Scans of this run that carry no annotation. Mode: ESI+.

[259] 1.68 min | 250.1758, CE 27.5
# mass, Relative
54.968, 1
159.166, 2
161.050, 2
209.056, 4
227.997, 2
240.789, 2
250.179, 100

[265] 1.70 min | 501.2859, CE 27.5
# mass, Relative
91.953, 6
139.099, 6
167.094, 7
219.175, 75
265.112, 9
283.124, 42
455.292, 6
474.928, 7
501.292, 100

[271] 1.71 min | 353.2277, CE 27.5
# mass, Relative
53.934, 1
91.948, 1
91.953, 3
121.120, 1
157.199, 1
265.048, 1
309.036, 2
353.231, 100

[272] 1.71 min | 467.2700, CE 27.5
# mass, Relative
53.945, 9
78.895, 11
91.951, 29
120.049, 12
120.071, 10
127.850, 11
467.274, 100

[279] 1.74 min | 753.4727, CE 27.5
# mass, Relative
58.049, 8
89.060, 33
91.952, 27
133.086, 11
191.869, 10
319.125, 9
337.103, 10
404.338, 11
731.373, 12
753.478, 100

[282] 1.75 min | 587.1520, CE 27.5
# mass, Relative
54.999, 5
91.949, 12
95.007, 7
169.975, 8
170.109, 6
176.865, 7
191.780, 7
321.773, 7
551.181, 8
587.157, 100

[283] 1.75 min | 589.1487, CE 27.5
# mass, Relative
89.060, 8
91.954, 9
102.113, 5
129.882, 5
190.205, 5
302.131, 6
356.257, 6
412.715, 6
553.176, 7
589.156, 100

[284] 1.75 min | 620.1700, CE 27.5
# mass, Relative
89.060, 100
90.042, 30
91.949, 44
93.010, 48
114.870, 35
133.086, 50
248.157, 37
398.019, 40
459.954, 32

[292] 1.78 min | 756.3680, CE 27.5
# mass, Relative
87.044, 42
89.060, 64
91.951, 74
191.107, 100
203.791, 36
646.212, 44

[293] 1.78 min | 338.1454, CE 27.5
# mass, Relative
66.994, 6
74.949, 6
91.954, 15
114.980, 7
201.882, 7
231.131, 6
338.149, 100

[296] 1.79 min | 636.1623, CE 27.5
# mass, Relative
57.933, 14
66.936, 14
77.031, 15
81.008, 16
91.948, 31
91.954, 32
109.948, 16
150.941, 17
174.103, 19
184.115, 22
277.868, 15
613.041, 20
636.165, 100

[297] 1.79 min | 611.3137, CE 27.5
# mass, Relative
57.901, 10
89.060, 16
91.949, 11
91.953, 21
220.912, 11
611.319, 100

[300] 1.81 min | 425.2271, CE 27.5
# mass, Relative
91.949, 26
91.953, 32
241.063, 22
250.049, 24
425.231, 100

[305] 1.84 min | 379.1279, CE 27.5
# mass, Relative
70.995, 24
91.951, 100
233.155, 31
309.171, 46

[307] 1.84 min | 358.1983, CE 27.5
# mass, Relative
51.029, 44
85.029, 76
91.949, 57
91.954, 82
93.861, 48
99.044, 55
191.108, 62
317.059, 100

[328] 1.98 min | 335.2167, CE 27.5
# mass, Relative
91.954, 1
313.107, 1
332.148, 1
335.220, 100

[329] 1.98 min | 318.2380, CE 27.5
# mass, Relative
91.952, 7
180.089, 2
318.241, 100

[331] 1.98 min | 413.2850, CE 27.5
# mass, Relative
91.951, 2
363.361, 1
413.289, 100

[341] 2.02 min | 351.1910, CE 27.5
# mass, Relative
51.022, 44
91.950, 100
129.105, 58
317.172, 62

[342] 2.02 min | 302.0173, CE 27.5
# mass, Relative
91.949, 19
95.950, 20
112.100, 100
157.093, 19
175.107, 22
212.027, 19
244.175, 18
270.127, 22

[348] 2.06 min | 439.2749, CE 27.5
# mass, Relative
219.175, 100
221.111, 29
439.280, 10

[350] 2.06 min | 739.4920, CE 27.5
# mass, Relative
89.060, 33
91.950, 16
133.087, 23
185.799, 11
233.260, 10
270.894, 11
272.218, 10
350.779, 10
442.957, 13
739.500, 100

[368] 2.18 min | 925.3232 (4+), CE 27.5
# mass, Relative
287.077, 63
309.280, 88
321.215, 58
470.295, 57
480.341, 70
710.691, 81
1074.372, 66
1914.480, 82
2586.699, 100

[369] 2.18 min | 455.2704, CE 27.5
# mass, Relative
120.081, 23
219.175, 100
237.106, 17
455.274, 10

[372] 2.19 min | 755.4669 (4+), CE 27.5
# mass, Relative
390.703, 6
416.713, 7
508.911, 10
755.474, 100
2106.966, 9
2204.660, 9
2608.352, 10

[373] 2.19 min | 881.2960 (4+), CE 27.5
# mass, Relative
309.281, 100
327.205, 47
406.226, 42
437.248, 48
544.060, 41
587.335, 53
613.225, 41
914.616, 49

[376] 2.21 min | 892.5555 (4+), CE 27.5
# mass, Relative
274.269, 29
307.266, 38
309.279, 100
327.204, 33
437.452, 36
569.516, 40

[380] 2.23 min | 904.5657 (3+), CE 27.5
# mass, Relative
190.512, 36
193.349, 34
250.902, 33
272.143, 43
281.248, 46
309.280, 66
508.872, 100
849.370, 50
987.610, 51
1277.489, 53
1334.993, 63
1423.486, 65
1598.284, 86

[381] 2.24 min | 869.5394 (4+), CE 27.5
# mass, Relative
263.674, 43
309.281, 100
348.646, 50
424.945, 57
499.388, 64
510.332, 68
511.943, 63
675.719, 67
1212.997, 64
1630.537, 79

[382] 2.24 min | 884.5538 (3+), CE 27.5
# mass, Relative
197.495, 30
212.473, 34
218.245, 34
281.249, 50
307.264, 65
309.279, 100
509.066, 53
551.994, 47
1287.234, 57
1432.436, 54
1726.310, 58
2587.661, 56

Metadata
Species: Mus musculus
MS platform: Thermo Q Exactive Orbitrap
Study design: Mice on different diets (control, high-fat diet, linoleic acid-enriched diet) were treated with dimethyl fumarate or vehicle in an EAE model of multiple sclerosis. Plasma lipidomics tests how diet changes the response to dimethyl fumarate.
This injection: medium: high-fat diet; material: blood plasma; treatment: vehicle; sample source: Plasma; chromatography: Reversed phase; Thermo Acclaim C30 (150 x 2.1mm,3um)
Study: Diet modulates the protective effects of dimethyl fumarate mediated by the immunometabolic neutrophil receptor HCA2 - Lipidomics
